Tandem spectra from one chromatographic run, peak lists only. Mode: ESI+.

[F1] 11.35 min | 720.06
273.04 : 60
387.96 : 51
475.78 : 48
503.75 : 55
514.43 : 51
535.99 : 49
563.12 : 55
608.90 : 61
638.08 : 71
657.16 : 60
676.49 : 60
700.95 : 80
711.18 : 100
720.26 : 50

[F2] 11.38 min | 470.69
165.74 : 32
321.05 : 30
354.01 : 62
355.02 : 69
370.96 : 40
384.06 : 39
385.43 : 68
393.99 : 35
425.52 : 43
431.18 : 58
439.32 : 68
441.94 : 60
445.80 : 100
452.73 : 80

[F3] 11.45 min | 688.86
226.02 : 31
300.90 : 36
350.73 : 53
362.75 : 51
425.59 : 30
429.80 : 33
475.58 : 52
509.38 : 55
542.68 : 52
557.69 : 100
571.18 : 49
613.66 : 98
628.12 : 47
630.55 : 40

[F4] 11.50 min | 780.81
454.22 : 48
476.72 : 73
570.75 : 48
622.69 : 55
625.19 : 100
642.18 : 49
646.99 : 50
661.32 : 83
671.92 : 67
727.12 : 66
732.23 : 49
737.48 : 57
743.93 : 34
762.29 : 66

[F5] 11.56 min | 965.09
375.20 : 33
514.17 : 18
833.88 : 26
844.60 : 43
849.07 : 19
864.06 : 23
866.06 : 32
870.24 : 23
877.14 : 17
884.20 : 58
919.60 : 27
946.72 : 24
947.64 : 100
963.43 : 24

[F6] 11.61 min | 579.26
322.96 : 5
449.86 : 6
456.05 : 7
463.17 : 6
468.42 : 6
477.37 : 100
484.51 : 8
504.78 : 8
557.39 : 11
560.27 : 8
561.05 : 10
561.92 : 7
569.50 : 6
579.33 : 6

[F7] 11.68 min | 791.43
428.61 : 100
459.90 : 63
505.73 : 42
531.01 : 65
574.92 : 71
576.21 : 62
584.24 : 47
593.08 : 90
659.77 : 90
677.37 : 55
699.17 : 69
727.38 : 45
770.44 : 80
773.60 : 46

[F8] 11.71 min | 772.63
326.02 : 25
494.31 : 28
543.16 : 52
580.91 : 100
629.05 : 41
636.18 : 35
652.54 : 55
673.17 : 22
690.23 : 42
708.08 : 33
714.08 : 27
729.15 : 23
764.75 : 77
772.25 : 86

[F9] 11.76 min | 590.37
363.67 : 19
381.36 : 45
423.15 : 24
447.02 : 47
474.99 : 100
476.89 : 20
497.22 : 31
519.71 : 18
523.15 : 20
532.51 : 42
565.93 : 17
572.39 : 34
574.28 : 50
590.55 : 63

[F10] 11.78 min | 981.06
281.01 : 81
298.42 : 74
355.09 : 47
357.67 : 58
358.61 : 68
359.51 : 82
428.69 : 66
429.82 : 44
446.33 : 60
502.98 : 56
503.82 : 100
538.97 : 56
594.03 : 55
850.51 : 47

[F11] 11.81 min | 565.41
225.69 : 94
312.24 : 61
314.90 : 72
317.93 : 60
325.82 : 60
360.03 : 100
412.35 : 61
450.02 : 57
451.04 : 65
494.36 : 54
518.81 : 62
523.20 : 61
532.89 : 87
546.92 : 73

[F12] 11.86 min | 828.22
411.36 : 90
454.80 : 35
502.69 : 69
552.14 : 60
626.11 : 29
632.17 : 33
664.37 : 55
696.31 : 50
735.83 : 54
806.29 : 78
809.92 : 100
810.86 : 60
814.01 : 41
819.22 : 30

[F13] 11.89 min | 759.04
219.83 : 18
282.59 : 31
298.59 : 76
327.80 : 21
342.09 : 23
344.17 : 32
406.19 : 22
418.07 : 17
428.63 : 33
434.06 : 24
502.81 : 48
644.18 : 100
659.25 : 18
661.47 : 19

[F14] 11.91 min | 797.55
281.03 : 16
380.90 : 18
468.50 : 22
540.68 : 15
571.50 : 21
572.29 : 22
654.02 : 11
659.33 : 21
674.79 : 14
696.30 : 14
757.66 : 35
778.70 : 37
779.34 : 100
780.17 : 23

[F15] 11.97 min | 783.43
254.88 : 61
294.75 : 59
468.91 : 62
540.02 : 52
553.79 : 39
556.73 : 39
604.78 : 29
651.78 : 41
689.04 : 31
698.10 : 57
719.96 : 29
764.52 : 53
765.55 : 100
783.43 : 59

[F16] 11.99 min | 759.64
292.90 : 28
299.63 : 25
345.08 : 35
360.55 : 33
433.94 : 89
592.70 : 35
616.31 : 36
628.73 : 52
644.18 : 100
666.69 : 41
702.17 : 33
731.32 : 38
741.49 : 46
759.63 : 26

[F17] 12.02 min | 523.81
220.74 : 36
243.16 : 58
249.44 : 40
258.29 : 43
262.92 : 37
315.59 : 57
332.65 : 41
375.69 : 100
407.56 : 50
410.42 : 59
452.22 : 34
461.07 : 78
505.12 : 84
513.99 : 62

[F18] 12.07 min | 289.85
115.98 : 3
247.41 : 3
252.70 : 3
256.49 : 22
261.03 : 3
264.12 : 9
270.81 : 13
271.91 : 100
272.75 : 5
279.88 : 3

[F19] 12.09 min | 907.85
298.60 : 17
325.11 : 25
342.53 : 16
354.74 : 64
356.97 : 12
358.40 : 67
359.42 : 40
428.75 : 100
429.82 : 68
430.84 : 32
461.34 : 12
598.60 : 11
744.04 : 10
889.15 : 23

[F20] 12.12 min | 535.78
194.80 : 27
202.73 : 14
287.05 : 21
326.07 : 100
372.03 : 28
377.94 : 16
384.09 : 14
420.83 : 22
422.27 : 30
476.63 : 12
478.92 : 12
503.84 : 19
505.92 : 14
513.70 : 23

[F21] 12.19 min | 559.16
248.66 : 2
312.70 : 2
337.02 : 2
348.03 : 3
360.03 : 100
361.07 : 21
447.23 : 3
470.69 : 3
502.69 : 4
513.03 : 6
516.11 : 3
518.09 : 3
538.81 : 3
540.68 : 4

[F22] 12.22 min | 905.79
294.50 : 11
298.75 : 41
325.23 : 15
344.23 : 15
354.87 : 68
358.46 : 87
428.83 : 100
460.33 : 12
502.77 : 10
586.10 : 11
726.60 : 14
737.92 : 12
772.90 : 10
805.36 : 25

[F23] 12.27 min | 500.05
205.76 : 34
245.14 : 24
286.80 : 29
383.93 : 22
426.77 : 26
427.85 : 24
438.19 : 63
443.09 : 47
449.89 : 37
471.06 : 22
481.86 : 38
482.84 : 56
486.10 : 48
490.97 : 100

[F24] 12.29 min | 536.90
249.98 : 7
292.55 : 7
304.26 : 6
326.00 : 100
327.09 : 19
392.85 : 7
450.18 : 6
453.25 : 7
464.49 : 12
479.13 : 7
488.30 : 11
490.89 : 12
492.98 : 7
527.75 : 7

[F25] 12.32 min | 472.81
258.70 : 13
287.38 : 18
295.26 : 13
309.17 : 13
322.75 : 16
341.52 : 12
423.78 : 23
441.62 : 28
445.19 : 17
452.03 : 14
452.91 : 17
456.07 : 68
462.24 : 14
464.48 : 100

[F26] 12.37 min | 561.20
212.46 : 4
227.79 : 5
286.98 : 4
347.82 : 10
348.76 : 4
423.69 : 5
438.08 : 8
446.79 : 8
448.07 : 15
449.32 : 9
461.17 : 100
462.22 : 27
543.12 : 4
552.99 : 5

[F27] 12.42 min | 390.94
112.71 : 4
123.82 : 2
149.01 : 100
166.74 : 34
180.74 : 2
260.47 : 9
272.99 : 4
278.73 : 59
303.09 : 3
343.85 : 2
372.39 : 2
373.17 : 2

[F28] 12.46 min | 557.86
186.62 : 6
260.78 : 14
281.22 : 11
347.97 : 6
359.94 : 100
383.91 : 7
445.13 : 24
449.60 : 14
469.63 : 13
476.98 : 11
508.20 : 11
526.82 : 7
540.24 : 8
548.37 : 13

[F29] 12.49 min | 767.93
245.04 : 30
360.07 : 63
429.39 : 54
465.68 : 29
469.89 : 28
616.20 : 26
624.18 : 37
645.17 : 24
675.16 : 55
721.31 : 41
736.90 : 27
749.40 : 100
750.31 : 65
768.23 : 39

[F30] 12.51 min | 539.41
223.73 : 10
230.12 : 9
309.63 : 10
326.06 : 100
344.42 : 10
366.69 : 7
387.87 : 9
404.92 : 12
477.48 : 12
490.95 : 8
521.83 : 18
530.37 : 29
531.23 : 7
539.04 : 10

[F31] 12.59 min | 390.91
112.34 : 4
148.98 : 100
166.14 : 4
166.76 : 53
260.09 : 4
260.74 : 3
272.87 : 3
277.32 : 4
278.70 : 80
325.83 : 3
344.02 : 4
345.06 : 5
372.13 : 3
381.96 : 2

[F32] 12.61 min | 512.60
272.17 : 17
391.90 : 26
394.22 : 28
403.22 : 19
407.38 : 23
429.94 : 27
431.19 : 35
445.62 : 16
462.56 : 14
463.31 : 56
473.36 : 19
475.96 : 100
489.07 : 15
491.96 : 17

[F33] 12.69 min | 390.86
112.37 : 4
149.02 : 100
166.74 : 57
180.65 : 3
259.48 : 2
260.57 : 19
272.91 : 9
277.74 : 2
278.73 : 65
344.05 : 8
347.11 : 3
350.17 : 3
372.22 : 5
374.36 : 2

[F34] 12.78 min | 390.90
112.65 : 3
148.24 : 2
149.02 : 100
166.73 : 66
260.51 : 16
272.86 : 7
277.18 : 4
278.16 : 5
278.77 : 64
344.03 : 5
354.86 : 2
369.77 : 4
371.87 : 4
372.93 : 9

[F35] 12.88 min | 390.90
112.56 : 4
149.01 : 100
166.08 : 7
166.81 : 37
245.19 : 3
259.01 : 2
260.41 : 11
272.92 : 8
277.98 : 3
278.78 : 50
314.09 : 3
343.88 : 3
354.16 : 2
371.85 : 3

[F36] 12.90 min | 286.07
91.88 : 20
249.08 : 3
256.85 : 7
268.10 : 100
268.89 : 10

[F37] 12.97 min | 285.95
91.33 : 6
91.95 : 11
217.63 : 4
239.12 : 5
239.89 : 3
258.65 : 2
266.72 : 3
268.16 : 100
269.00 : 6
275.88 : 2
285.95 : 4

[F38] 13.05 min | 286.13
91.91 : 13
202.26 : 4
246.58 : 3
259.11 : 4
267.03 : 3
268.07 : 100
268.80 : 13
286.19 : 7

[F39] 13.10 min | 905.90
284.13 : 10
298.48 : 15
325.11 : 47
340.91 : 18
342.39 : 43
344.66 : 10
354.92 : 65
357.90 : 38
358.66 : 55
428.76 : 100
460.07 : 11
502.62 : 25
800.92 : 15
818.42 : 12

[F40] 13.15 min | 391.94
112.54 : 4
149.03 : 100
150.11 : 3
163.02 : 3
166.72 : 46
259.90 : 6
260.60 : 9
278.72 : 69
279.93 : 2

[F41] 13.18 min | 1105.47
843.30 : 14
865.52 : 8
946.32 : 8
1006.40 : 39
1007.35 : 25
1008.47 : 10
1017.49 : 19
1033.55 : 100
1034.53 : 27
1043.65 : 9
1061.35 : 41
1077.44 : 92
1088.43 : 9
1105.58 : 85

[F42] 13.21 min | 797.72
461.10 : 8
491.91 : 9
541.38 : 21
676.27 : 59
683.99 : 24
694.97 : 100
733.63 : 57
758.84 : 26
780.35 : 35
797.63 : 55

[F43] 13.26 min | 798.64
298.34 : 27
323.77 : 61
427.18 : 36
545.06 : 53
564.51 : 28
581.29 : 36
609.85 : 100
649.32 : 36
651.28 : 38
683.99 : 36
733.97 : 41
760.59 : 62
764.13 : 25
782.22 : 35

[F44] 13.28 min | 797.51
317.19 : 23
363.20 : 52
391.56 : 30
556.09 : 30
589.70 : 61
602.53 : 69
633.04 : 100
654.41 : 19
683.96 : 88
685.31 : 83
708.09 : 32
724.07 : 38
734.91 : 41
761.63 : 52

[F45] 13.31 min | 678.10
324.95 : 13
325.91 : 17
352.69 : 23
416.68 : 8
449.74 : 16
519.11 : 4
534.69 : 8
562.98 : 100
565.06 : 3
585.33 : 6
590.31 : 5
633.32 : 6
634.23 : 4
650.56 : 9

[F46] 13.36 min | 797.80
420.59 : 20
470.03 : 91
518.39 : 31
558.02 : 30
569.06 : 58
611.11 : 100
653.34 : 81
661.80 : 20
684.28 : 86
685.22 : 29
700.41 : 55
711.60 : 23
753.17 : 22
753.98 : 54

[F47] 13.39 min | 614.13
252.80 : 31
288.80 : 25
325.92 : 100
357.30 : 20
385.81 : 70
470.28 : 70
479.63 : 17
488.54 : 27
496.84 : 56
498.90 : 31
501.00 : 70
596.07 : 20
598.54 : 64
614.10 : 24

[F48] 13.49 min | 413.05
188.17 : 14
202.49 : 6
205.47 : 6
221.11 : 5
226.78 : 10
300.26 : 5
300.89 : 83
301.92 : 8
308.54 : 6
361.78 : 7
367.53 : 10
381.12 : 6
395.40 : 7
413.05 : 100

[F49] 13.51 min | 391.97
112.60 : 4
149.00 : 100
149.96 : 8
166.74 : 56
167.85 : 3
180.75 : 3
259.94 : 3
260.56 : 11
277.98 : 7
278.76 : 63

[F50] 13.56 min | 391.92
149.04 : 100
150.04 : 2
166.71 : 43
180.65 : 4
259.62 : 5
260.51 : 17
278.73 : 53
279.84 : 3

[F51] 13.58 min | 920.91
454.10 : 37
569.12 : 53
591.19 : 70
701.32 : 76
742.91 : 75
771.89 : 45
846.07 : 50
857.03 : 79
888.54 : 56
890.25 : 39
902.05 : 38
905.24 : 100
911.77 : 49
919.18 : 96

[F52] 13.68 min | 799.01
475.08 : 34
528.10 : 13
552.28 : 34
555.87 : 32
584.08 : 23
609.01 : 32
628.72 : 100
651.11 : 40
660.85 : 73
683.10 : 69
702.44 : 19
737.10 : 84
753.84 : 45
754.66 : 38

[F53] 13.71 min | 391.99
112.66 : 4
149.00 : 100
150.08 : 3
163.04 : 2
166.76 : 51
180.65 : 5
259.88 : 6
260.59 : 14
277.99 : 3
278.77 : 73
279.82 : 5

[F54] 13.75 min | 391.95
112.71 : 2
149.01 : 100
166.74 : 50
180.79 : 3
260.03 : 7
260.71 : 6
278.74 : 63

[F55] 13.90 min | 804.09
300.67 : 3
412.39 : 12
413.03 : 100
603.77 : 4
687.98 : 5
690.47 : 10
760.10 : 2
767.22 : 2
785.08 : 9

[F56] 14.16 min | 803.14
404.74 : 17
413.03 : 100
612.28 : 16
661.17 : 9
687.17 : 11
688.61 : 8
706.53 : 4
735.46 : 11
757.70 : 16
758.59 : 28
770.05 : 12

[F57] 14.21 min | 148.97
102.65 : 4
114.62 : 5
116.59 : 100
130.31 : 21
132.11 : 5
133.83 : 4
134.63 : 19
145.35 : 9
148.58 : 22

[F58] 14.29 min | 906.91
298.03 : 5
312.53 : 5
325.06 : 13
340.90 : 5
354.81 : 32
355.89 : 11
357.79 : 9
358.40 : 52
359.51 : 6
428.80 : 100
429.83 : 8
459.95 : 8
887.67 : 7
888.28 : 8

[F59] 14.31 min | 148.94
89.72 : 25
102.81 : 10
104.62 : 20
108.88 : 4
115.34 : 4
116.60 : 100
117.55 : 3
134.39 : 33
144.61 : 3

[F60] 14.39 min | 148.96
58.74 : 4
86.86 : 2
101.81 : 16
116.68 : 100
120.97 : 2
129.54 : 6
130.76 : 6
134.50 : 28
148.61 : 6

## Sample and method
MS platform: LCQ Advantage
Treatment: taurolithocholic acid (TLCA)
Run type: medium control
Title: Biofilm inhibitor taurolithocholic acid alters colony morphology, specialized metabolism, and virulence of Pseudomonas aeruginosa
Tags: Bile acids, biofilms, taurolithocholic acid
Accession: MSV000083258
